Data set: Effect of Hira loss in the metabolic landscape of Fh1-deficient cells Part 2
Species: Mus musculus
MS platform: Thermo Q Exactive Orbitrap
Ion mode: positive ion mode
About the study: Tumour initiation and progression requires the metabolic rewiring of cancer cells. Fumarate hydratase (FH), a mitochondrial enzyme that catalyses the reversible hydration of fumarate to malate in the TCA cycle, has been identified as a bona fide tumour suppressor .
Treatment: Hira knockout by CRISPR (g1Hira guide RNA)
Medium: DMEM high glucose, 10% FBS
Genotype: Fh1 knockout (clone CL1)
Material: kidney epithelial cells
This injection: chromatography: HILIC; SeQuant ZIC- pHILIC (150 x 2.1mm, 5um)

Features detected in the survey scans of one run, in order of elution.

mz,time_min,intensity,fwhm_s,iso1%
721.778,17.80,1.6e5,17,-
72.757,17.80,1.6e5,15,-
229.141,17.82,1.4e6,29,-
571.850,17.82,1.0e6,17,56
645.811,17.82,9.2e5,12,-
170.950,17.82,6.6e5,22,-
539.847,17.82,6.2e5,19,-
824.765,17.82,6.1e5,10,-
823.295,17.82,6.0e5,14,154
686.330,17.82,5.5e5,15,-
316.921,17.82,4.5e5,11,-
793.765,17.82,4.3e5,7,-
171.099,17.82,3.9e5,11,-
292.921,17.82,3.8e5,7,-
888.739,17.82,3.7e5,9,-
834.286,17.82,3.5e5,10,-
572.819,17.82,3.4e5,14,-
644.340,17.82,3.2e5,14,-
528.855,17.82,3.1e5,16,-
248.931,17.82,3.1e5,17,-
677.313,17.82,1.7e5,14,-
875.776,17.84,1.3e6,14,-
398.885,17.84,1.2e6,20,-
634.820,17.84,1.1e6,14,-
687.802,17.84,9.1e5,15,-
464.856,17.84,8.9e5,17,-
350.987,17.84,8.8e5,19,-
802.784,17.84,8.7e5,12,-
771.784,17.84,8.2e5,12,-
667.792,17.84,8.1e5,11,-
813.775,17.84,7.7e5,10,-
789.821,17.84,7.6e5,11,-
656.802,17.84,7.3e5,10,-
519.838,17.84,5.5e5,11,-
835.757,17.84,4.8e5,7,-
625.788,17.84,4.8e5,5,-
666.321,17.84,4.7e5,9,-
709.783,17.84,4.5e5,16,-
250.949,17.84,4.0e5,9,-
792.293,17.84,3.8e5,15,-
886.801,17.84,3.5e5,9,-
749.802,17.87,1.4e6,12,11
169.980,17.87,1.2e6,22,-
603.819,17.87,9.0e5,16,-
728.322,17.87,8.0e5,5,50
102.974,17.87,7.0e5,17,-
770.314,17.87,6.9e5,14,85
185.115,17.87,6.6e5,22,-
855.765,17.87,5.1e5,14,-
876.277,17.87,4.4e5,7,-
497.856,17.87,4.4e5,15,-
870.703,17.87,4.2e5,12,-
98.984,17.87,3.9e5,10,-
750.303,17.87,3.8e5,16,-
613.340,17.87,3.8e5,16,-
762.766,17.87,3.5e5,14,-
678.781,17.87,3.2e5,11,-
678.815,17.87,3.0e5,14,-
846.747,17.87,2.8e5,9,-
72.758,17.87,1.9e5,16,-
773.757,17.87,1.8e5,12,-
79.647,17.87,1.7e5,15,-
814.277,17.87,1.7e5,5,-
79.646,17.87,1.7e5,15,-
209.942,17.87,1.4e5,17,-
718.802,17.89,1.1e6,12,-
581.838,17.89,1.0e6,16,-
550.838,17.89,7.8e5,12,-
729.792,17.89,6.8e5,15,-
865.286,17.89,6.6e5,6,-
897.758,17.89,6.6e5,6,-
583.810,17.89,6.5e5,15,-
274.926,17.89,6.4e5,16,-
781.303,17.89,6.0e5,16,73
675.340,17.89,5.8e5,10,-
759.322,17.89,5.8e5,11,56
274.898,17.89,5.5e5,17,-
656.833,17.89,5.4e5,17,-
896.286,17.89,5.3e5,15,64
526.831,17.89,5.2e5,14,-
802.816,17.89,5.1e5,8,-
740.783,17.89,4.9e5,12,-
866.727,17.89,4.6e5,11,-
761.294,17.89,4.3e5,12,-
885.295,17.89,4.1e5,16,-
442.876,17.89,3.8e5,9,-
877.748,17.89,3.4e5,8,-
689.775,17.89,3.1e5,11,-
186.957,17.89,2.8e5,10,-
356.913,17.89,1.8e5,19,-
230.144,17.89,1.4e5,14,-
342.897,17.89,1.3e5,15,-
104.992,17.89,1.3e5,19,-
633.851,17.91,1.3e6,17,54
885.797,17.91,1.0e6,15,-
382.879,17.91,9.3e5,15,-
854.295,17.91,7.6e5,14,56
831.812,17.91,7.6e5,16,-
747.829,17.91,6.2e5,15,-
812.303,17.91,5.8e5,15,-
873.803,17.91,5.0e5,6,-
886.765,17.91,4.9e5,16,-
655.330,17.91,4.5e5,8,-
317.916,17.91,4.5e5,14,-
235.016,17.91,3.4e5,7,-
422.884,17.91,3.2e5,12,-
824.799,17.91,2.7e5,15,-
700.768,17.91,2.1e5,12,-
208.933,17.91,2.0e5,12,-
70.315,17.91,1.8e5,17,-
88.978,17.91,1.5e5,14,-
234.905,17.93,1.2e6,21,-
234.908,17.93,1.2e6,11,-
128.969,17.93,1.1e6,13,-
528.888,17.93,6.4e5,17,-
561.829,17.93,5.9e5,6,-
751.774,17.93,5.8e5,15,-
843.804,17.93,5.5e5,11,-
168.938,17.93,5.5e5,14,-
699.796,17.93,5.3e5,14,56
382.905,17.93,4.7e5,20,-
318.881,17.93,4.3e5,17,-
582.340,17.93,3.1e5,9,-
783.779,17.93,3.1e5,14,-
352.984,17.93,3.1e5,11,-
889.746,17.93,2.8e5,15,-
666.822,17.93,2.7e5,12,-
169.006,17.93,1.3e5,8,-
106.972,17.95,1.1e6,22,-
128.939,17.95,1.1e6,20,-
168.953,17.95,5.4e5,11,-
253.932,17.95,4.9e5,10,-
708.311,17.95,2.8e5,5,128
243.120,17.95,1.3e5,20,-
128.936,17.97,1.1e6,6,-
234.955,17.97,4.0e5,6,-
234.882,17.97,2.9e5,21,-
274.865,17.97,1.3e5,19,-
128.966,17.99,9.7e5,10,-
693.816,17.99,4.8e5,6,-
861.781,17.99,4.4e5,5,-
98.984,17.99,4.1e5,5,-
830.779,17.99,3.4e5,4,-
673.807,17.99,2.8e5,5,-
766.807,17.99,2.7e5,5,-
502.812,18.01,1.4e6,6,-
816.786,18.01,1.1e6,6,-
674.748,18.01,5.4e5,6,-
794.803,18.01,5.3e5,6,-
819.788,18.01,3.4e5,5,-
777.797,18.01,3.3e5,5,-
735.806,18.01,3.2e5,5,-
692.785,18.03,1.1e6,8,-
608.802,18.03,1.0e6,8,-
754.784,18.03,1.0e6,6,-
546.802,18.03,9.8e5,6,-
710.822,18.03,9.8e5,8,-
626.839,18.03,8.7e5,8,-
330.876,18.03,8.7e5,8,-
630.785,18.03,7.8e5,6,-
714.767,18.03,6.7e5,8,-
652.767,18.03,6.7e5,6,-
436.841,18.03,6.1e5,8,-
608.776,18.03,5.9e5,5,-
838.767,18.03,5.5e5,6,-
374.867,18.03,4.6e5,9,-
776.767,18.03,4.4e5,5,-
458.875,18.03,4.0e5,8,-
398.846,18.03,3.5e5,6,-
736.749,18.03,2.6e5,6,-
820.732,18.03,2.6e5,5,-
566.840,18.03,1.9e5,6,-
442.837,18.03,1.8e5,4,-
540.795,18.05,1.0e6,6,-
584.758,18.05,8.9e5,6,-
748.777,18.05,8.6e5,6,-
686.776,18.05,8.5e5,6,-
708.759,18.05,6.8e5,5,-
562.776,18.05,6.6e5,6,-
624.776,18.05,6.2e5,6,-
770.759,18.05,5.6e5,5,-
374.892,18.05,5.5e5,8,-
832.759,18.05,5.4e5,6,-
726.795,18.05,4.7e5,6,-
646.758,18.05,4.7e5,8,-
730.742,18.05,3.4e5,5,-
668.741,18.05,3.3e5,6,-
624.750,18.05,2.7e5,5,-
270.900,18.05,2.6e5,6,-
752.723,18.05,2.6e5,5,-
464.819,18.05,2.5e5,5,-
518.812,18.07,1.4e6,8,-
456.812,18.07,1.4e6,8,-
664.795,18.07,1.2e6,8,-
602.795,18.07,8.9e5,6,-
518.786,18.07,8.6e5,6,-
352.846,18.07,7.7e5,9,-
600.732,18.07,5.7e5,6,-
642.813,18.07,5.4e5,8,-
764.751,18.07,5.4e5,6,-
